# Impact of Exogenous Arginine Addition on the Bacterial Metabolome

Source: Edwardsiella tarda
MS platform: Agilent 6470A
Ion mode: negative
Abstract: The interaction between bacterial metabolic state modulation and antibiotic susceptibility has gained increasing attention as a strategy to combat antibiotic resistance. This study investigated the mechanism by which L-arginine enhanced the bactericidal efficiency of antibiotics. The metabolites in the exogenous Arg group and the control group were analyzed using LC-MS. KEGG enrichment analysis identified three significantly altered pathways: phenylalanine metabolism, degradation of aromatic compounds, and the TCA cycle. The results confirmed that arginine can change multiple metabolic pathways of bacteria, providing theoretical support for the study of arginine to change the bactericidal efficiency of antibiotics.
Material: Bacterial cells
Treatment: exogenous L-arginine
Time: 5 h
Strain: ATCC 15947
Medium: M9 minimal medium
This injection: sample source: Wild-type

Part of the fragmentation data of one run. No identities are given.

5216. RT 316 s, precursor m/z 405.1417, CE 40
mz,intensity
61.057,10
70.029,11
78.958,100
96.968,24
130.062,12
134.046,20
158.924,13
194.995,11
218.930,83
392.444,11
405.143,33

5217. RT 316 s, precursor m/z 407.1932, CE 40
mz,intensity
78.958,96
88.039,40
115.003,34
116.071,62
129.102,34
152.995,79
292.167,67
407.193,100

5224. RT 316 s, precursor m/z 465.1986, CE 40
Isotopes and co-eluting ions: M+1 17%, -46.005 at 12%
mz,intensity
71.046,11
78.958,100
96.008,13
98.024,21
134.046,33
179.082,13
196.095,12
267.099,43
268.236,28
430.168,16
447.188,74

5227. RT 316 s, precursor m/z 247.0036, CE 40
mz,intensity
88.039,64
94.993,84
114.999,36
116.928,78
119.011,46
142.994,50
163.000,57
170.987,34
178.993,36
179.035,100
183.007,62
198.981,45
206.988,41
247.003,70

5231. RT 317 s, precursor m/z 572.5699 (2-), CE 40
mz,intensity
88.039,16
96.008,14
96.968,14
98.023,7
127.050,22
128.034,11
130.087,7
142.050,7
204.052,21
368.122,16
383.197,13
542.297,9
555.280,9
572.569,100

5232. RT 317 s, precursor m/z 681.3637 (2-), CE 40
mz,intensity
96.008,64
113.034,41
113.071,34
116.071,41
127.050,71
208.109,33
220.204,100
225.135,40
226.120,38
226.156,31
243.146,47
354.217,24
405.175,69
672.848,24

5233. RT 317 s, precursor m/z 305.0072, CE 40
mz,intensity
80.049,94
103.919,32
116.994,22
146.960,45
154.992,60
174.955,45
182.987,20
202.993,27
220.044,80
220.984,47
223.000,23
233.946,50
237.135,100
240.990,33

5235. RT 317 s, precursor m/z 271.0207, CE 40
mz,intensity
72.008,9
92.995,7
116.049,33
130.065,7
135.044,6
142.065,12
147.005,6
159.092,10
167.012,7
203.032,22
203.082,100
206.988,9
225.064,31
271.022,10

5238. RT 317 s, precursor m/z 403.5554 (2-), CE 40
mz,intensity
78.958,100
88.039,11
96.968,8
134.046,30
158.924,10
204.053,8
267.233,17
303.451,9
357.087,5
382.552,7
385.151,4
403.557,13
695.609,7
728.164,7

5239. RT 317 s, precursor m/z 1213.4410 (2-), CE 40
mz,intensity
186.076,1
198.041,3
214.071,18
216.051,4
220.632,2
258.061,1
300.072,3
318.081,1
1113.927,2
1119.884,1
1176.449,1
1204.426,1
1204.933,2
1213.439,100

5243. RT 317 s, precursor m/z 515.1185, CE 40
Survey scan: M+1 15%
mz,intensity
78.958,100
88.039,9
96.968,33
116.070,4
125.034,5
128.034,10
134.046,5
169.195,4
197.021,7
373.118,7
401.111,26
440.485,4
471.252,7
508.074,5

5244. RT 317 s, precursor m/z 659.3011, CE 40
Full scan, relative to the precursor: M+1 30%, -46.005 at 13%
mz,intensity
82.029,11
88.039,48
96.008,29
127.050,51
127.060,10
128.034,33
130.061,10
155.081,14
159.077,11
218.808,100
219.184,13
250.158,12
383.193,22
659.293,96

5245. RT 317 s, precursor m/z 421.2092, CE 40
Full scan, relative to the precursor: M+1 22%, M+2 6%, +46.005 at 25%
mz,intensity
78.958,29
88.039,33
127.050,9
145.061,12
152.995,31
179.081,14
180.066,9
214.156,14
253.217,56
403.167,9
421.208,100

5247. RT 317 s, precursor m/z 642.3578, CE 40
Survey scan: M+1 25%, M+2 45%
mz,intensity
78.958,10
96.008,16
116.070,29
127.050,12
128.034,19
143.118,12
169.097,10
187.109,11
224.808,14
224.832,8
368.372,8
607.326,11
624.354,17
642.361,100

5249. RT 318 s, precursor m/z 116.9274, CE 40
mz,intensity
73.028,1
99.925,18
100.925,2
116.928,100

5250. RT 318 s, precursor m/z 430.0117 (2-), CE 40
mz,intensity
78.958,100
134.046,2
214.860,2
230.855,4
781.065,6

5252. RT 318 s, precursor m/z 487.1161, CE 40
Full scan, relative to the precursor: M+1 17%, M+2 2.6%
mz,intensity
73.028,2
78.958,100
96.968,17
117.018,4
128.034,4
339.077,3
357.089,37
369.089,16
487.115,38

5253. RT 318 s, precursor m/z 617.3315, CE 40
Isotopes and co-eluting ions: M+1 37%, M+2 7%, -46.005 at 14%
mz,intensity
109.039,8
116.071,44
118.065,8
127.050,40
128.034,9
170.096,13
202.122,7
214.087,67
221.258,8
257.093,26
263.140,8
374.172,57
392.182,25
617.332,100

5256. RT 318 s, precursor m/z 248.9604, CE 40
mz,intensity
72.992,5
101.019,3
112.984,36
116.995,3
119.049,10
125.003,3
135.044,21
137.060,6
163.039,26
164.996,4
181.050,100
203.031,9
208.986,4
220.796,7

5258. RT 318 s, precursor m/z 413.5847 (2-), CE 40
mz,intensity
78.958,100
96.968,27
134.046,7
158.924,7
208.108,7
224.802,5
226.119,6
241.073,12
280.035,9
346.055,16
395.159,6
413.584,63
419.157,7
481.112,6

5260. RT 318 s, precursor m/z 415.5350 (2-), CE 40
mz,intensity
78.958,100
128.034,2
134.046,6
394.529,6
710.104,5
752.113,7

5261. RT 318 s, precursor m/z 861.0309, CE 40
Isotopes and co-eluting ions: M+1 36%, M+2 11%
mz,intensity
78.958,30
214.859,10
223.750,11
230.855,25
292.811,48
309.811,27
310.821,87
324.800,100
541.895,14
625.958,15
643.970,10
819.026,14
843.026,13
861.036,37

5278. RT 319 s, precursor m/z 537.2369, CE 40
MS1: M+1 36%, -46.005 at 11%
mz,intensity
74.024,8
78.958,21
99.080,7
113.071,24
127.050,7
153.066,21
217.783,11
217.808,65
233.129,40
253.714,6
254.148,5
367.895,7
493.241,8
537.235,100

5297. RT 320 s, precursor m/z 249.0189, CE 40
mz,intensity
101.020,15
112.984,100
116.995,12
134.046,45
135.044,13
145.009,17
163.039,11
164.997,12
165.016,9
181.050,58
185.022,10
219.012,17
219.034,11
228.991,17

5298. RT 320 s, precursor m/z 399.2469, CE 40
mz,intensity
78.958,100
96.968,30
357.089,18

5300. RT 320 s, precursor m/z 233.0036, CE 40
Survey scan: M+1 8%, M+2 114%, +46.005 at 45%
mz,intensity
92.994,6
116.995,7
120.990,5
128.995,9
129.015,7
136.931,5
144.989,12
164.927,9
164.996,16
172.984,15
192.991,24
212.998,35
218.748,39
233.004,100

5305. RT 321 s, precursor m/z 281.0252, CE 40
mz,intensity
92.049,100
96.959,25
124.075,37
128.995,27
133.026,23
137.003,18
152.996,26
157.010,33
164.996,19
176.996,34
177.015,22
179.012,17
197.003,19
205.145,21

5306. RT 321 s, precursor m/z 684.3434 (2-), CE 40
mz,intensity
127.050,6
128.034,4
130.086,14
166.061,5
169.096,3
184.072,14
221.440,4
249.135,4
256.202,3
276.099,4
545.770,12
546.268,4
560.273,7
684.346,100

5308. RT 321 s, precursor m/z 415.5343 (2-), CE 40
mz,intensity
78.958,100
88.039,10
96.968,7
115.087,6
128.034,11
129.102,6
134.046,6
221.492,20
267.098,5
281.115,6
394.529,8
397.210,14
493.873,5
752.104,5

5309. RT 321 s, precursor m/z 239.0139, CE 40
mz,intensity
87.004,6
102.956,5
114.999,6
125.023,11
135.005,13
154.991,5
155.012,10
171.011,100
175.018,9
181.897,10
183.912,18
195.029,13
198.983,5
239.017,21

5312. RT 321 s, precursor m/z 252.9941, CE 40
mz,intensity
92.995,98
96.959,25
111.005,22
116.927,46
118.994,24
120.990,26
125.001,23
145.008,38
148.984,20
168.991,37
169.009,24
188.999,32
219.226,100
232.984,34

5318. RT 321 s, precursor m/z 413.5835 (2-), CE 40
mz,intensity
78.958,100
88.039,15
96.968,26
134.046,13
158.925,8
220.316,28
241.072,12
280.034,12
346.057,19
413.583,40
449.338,7
481.118,7
633.284,6
723.774,6

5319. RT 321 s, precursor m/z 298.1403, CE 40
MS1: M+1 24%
mz,intensity
84.045,11
111.004,14
116.070,63
116.995,10
126.999,11
130.086,14
151.017,20
154.994,14
175.000,19
181.061,15
183.113,11
195.006,17
197.003,17
298.141,100

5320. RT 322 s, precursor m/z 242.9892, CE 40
mz,intensity
68.994,8
78.999,7
118.965,15
128.996,34
130.992,7
135.005,6
146.960,68
174.955,100
178.994,6
182.989,6
194.986,7
199.000,12
223.002,5
242.989,23

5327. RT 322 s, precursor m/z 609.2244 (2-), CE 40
mz,intensity
95.024,23
96.008,16
113.035,28
128.034,11
169.072,17
184.072,10
293.126,12
447.189,21
477.195,12
578.208,10
591.243,39
600.217,52
600.717,21
609.224,100

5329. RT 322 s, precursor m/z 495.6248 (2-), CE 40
mz,intensity
78.958,24
96.968,13
107.035,5
134.046,100
192.990,2
202.109,10
211.002,5
217.627,6
217.655,8
283.084,2
328.042,3
495.625,14
663.208,4
857.208,5

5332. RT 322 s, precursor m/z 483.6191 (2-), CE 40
mz,intensity
67.029,7
78.958,58
96.968,18
107.035,6
110.035,67
111.019,20
134.046,100
202.109,7
211.001,16
273.085,7
316.039,6
418.064,6
483.619,55
595.349,6

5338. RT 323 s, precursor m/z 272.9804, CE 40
mz,intensity
70.993,6
92.994,100
94.994,7
142.991,27
169.010,8
170.987,16
180.989,14
189.015,7
190.994,10
204.992,6
208.984,36
209.022,8
228.991,14
232.985,7

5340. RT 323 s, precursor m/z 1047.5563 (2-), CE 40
mz,intensity
208.109,8
208.144,5
219.109,5
226.119,14
354.215,5
437.250,5
454.278,8
994.520,14
995.016,10
1038.551,50
1039.050,50
1039.549,19
1040.049,5
1047.555,100

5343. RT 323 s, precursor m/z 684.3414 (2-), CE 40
mz,intensity
96.007,39
98.023,30
127.050,73
128.034,42
130.086,100
166.061,47
169.097,36
184.072,84
218.598,83
249.135,32
276.099,29
545.770,89
546.269,33
560.270,50

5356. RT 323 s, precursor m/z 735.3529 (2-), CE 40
mz,intensity
119.049,6
127.050,7
153.065,5
176.071,8
184.071,4
184.109,7
220.474,5
257.199,8
404.266,4
691.317,5
701.309,4
713.340,38
713.841,18
735.352,100

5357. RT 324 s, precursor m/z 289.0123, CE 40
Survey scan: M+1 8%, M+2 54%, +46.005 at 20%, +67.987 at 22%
mz,intensity
92.995,40
116.995,77
128.996,100
137.003,46
141.015,46
144.990,54
161.021,61
164.996,86
185.003,74
205.009,90
224.798,43
224.820,39
225.017,79
228.992,38

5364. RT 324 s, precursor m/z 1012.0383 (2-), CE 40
mz,intensity
208.109,9
208.145,6
226.119,16
251.151,6
354.216,7
437.253,7
454.278,11
469.276,6
994.508,12
995.019,8
1003.031,88
1003.531,71
1004.030,21
1012.036,100

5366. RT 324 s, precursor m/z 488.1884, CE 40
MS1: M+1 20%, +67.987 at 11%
mz,intensity
78.958,12
84.044,4
88.039,4
96.968,3
113.071,4
124.039,10
128.034,100
142.049,3
274.093,8
326.208,4
398.233,4
444.247,3
456.168,3
488.182,28

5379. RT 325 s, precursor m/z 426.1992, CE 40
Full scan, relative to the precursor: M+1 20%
mz,intensity
78.958,44
88.039,100
96.008,42
98.023,29
127.050,88
128.034,27
130.086,26
209.093,65
218.749,31
218.761,33
224.799,23
281.115,25
298.142,45
312.158,38

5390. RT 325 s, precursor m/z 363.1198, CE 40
mz,intensity
96.959,7
123.032,9
136.076,13
138.055,44
227.082,15
227.201,11
242.106,14
257.101,9
257.129,100
257.158,8
270.923,21
344.941,33
345.107,28
346.921,31

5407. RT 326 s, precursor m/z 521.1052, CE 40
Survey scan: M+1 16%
mz,intensity
78.958,20
96.968,6
128.034,4
198.066,5
221.092,8
241.073,65
242.079,14
243.087,6
268.098,3
285.099,10
401.146,7
419.156,17
503.095,19
521.105,100

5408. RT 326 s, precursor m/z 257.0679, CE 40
mz,intensity
78.999,5
92.994,7
102.999,7
104.994,5
125.001,5
128.995,8
132.990,5
152.996,12
173.003,9
193.008,13
213.015,5
214.062,32
218.126,11
257.068,100

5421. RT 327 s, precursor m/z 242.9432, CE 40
mz,intensity
68.994,11
78.999,11
118.965,23
128.995,59
130.086,46
146.960,81
174.955,100
178.993,9
194.987,13
198.999,15
199.181,33
220.952,19
222.981,15
223.002,11

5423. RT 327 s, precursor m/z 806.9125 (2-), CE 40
mz,intensity
127.050,22
128.034,10
153.030,12
166.061,6
184.072,12
451.219,30
484.230,9
526.251,17
685.329,7
797.906,100
798.408,56
798.904,13
806.910,91
1144.587,6

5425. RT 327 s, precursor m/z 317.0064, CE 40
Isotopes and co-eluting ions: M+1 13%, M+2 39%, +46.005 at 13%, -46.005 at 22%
mz,intensity
112.984,100
116.070,64
128.995,34
130.086,23
144.990,26
149.001,35
164.996,30
169.008,48
172.984,24
185.164,34
192.991,49
212.997,43
219.084,57
317.011,34

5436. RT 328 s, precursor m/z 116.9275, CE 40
mz,intensity
73.028,1
99.925,18
100.925,2
116.928,100

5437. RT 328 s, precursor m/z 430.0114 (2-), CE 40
mz,intensity
74.024,3
78.958,100
88.039,4
127.050,5
128.034,4
130.086,3
134.045,2
145.061,3
222.418,5
230.854,4
241.119,3
284.902,3
411.225,3
781.068,7

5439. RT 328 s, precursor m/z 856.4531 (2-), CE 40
mz,intensity
143.118,3
151.087,3
194.091,3
195.076,4
212.103,3
451.219,3
565.299,7
590.294,3
607.321,17
625.332,2
838.444,8
847.440,15
847.941,9
856.454,100

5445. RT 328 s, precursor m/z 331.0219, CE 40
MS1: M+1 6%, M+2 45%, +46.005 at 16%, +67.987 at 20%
mz,intensity
132.991,40
139.000,39
143.011,49
159.005,43
163.018,38
178.993,46
187.001,63
206.987,53
207.008,86
219.793,48
224.816,44
263.141,41
286.177,41
331.018,100

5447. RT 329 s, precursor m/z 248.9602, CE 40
mz,intensity
81.013,11
112.984,100
116.994,29
118.994,11
128.997,13
136.985,11
145.010,16
164.996,18
178.995,11
180.991,12
208.983,15
220.800,15
228.989,15
229.012,12

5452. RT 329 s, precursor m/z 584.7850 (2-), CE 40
mz,intensity
88.039,19
95.024,6
96.008,6
98.023,4
127.050,7
128.034,5
130.086,4
165.102,4
222.124,4
240.134,4
258.120,8
311.171,5
495.293,4
584.784,100

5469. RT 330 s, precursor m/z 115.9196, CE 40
mz,intensity
99.925,54
100.925,1
115.920,100

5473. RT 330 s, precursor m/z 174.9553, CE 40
mz,intensity
59.013,3
85.065,40
87.044,2
113.060,36
115.039,100
118.965,12
131.070,10
146.960,33
154.992,3
157.050,12
174.955,4

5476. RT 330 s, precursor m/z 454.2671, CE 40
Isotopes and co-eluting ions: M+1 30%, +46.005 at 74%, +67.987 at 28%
mz,intensity
78.958,15
82.029,9
96.968,11
116.070,11
126.019,20
127.050,10
129.101,5
130.086,41
143.118,6
197.129,4
240.171,8
311.209,5
323.172,8
454.268,100
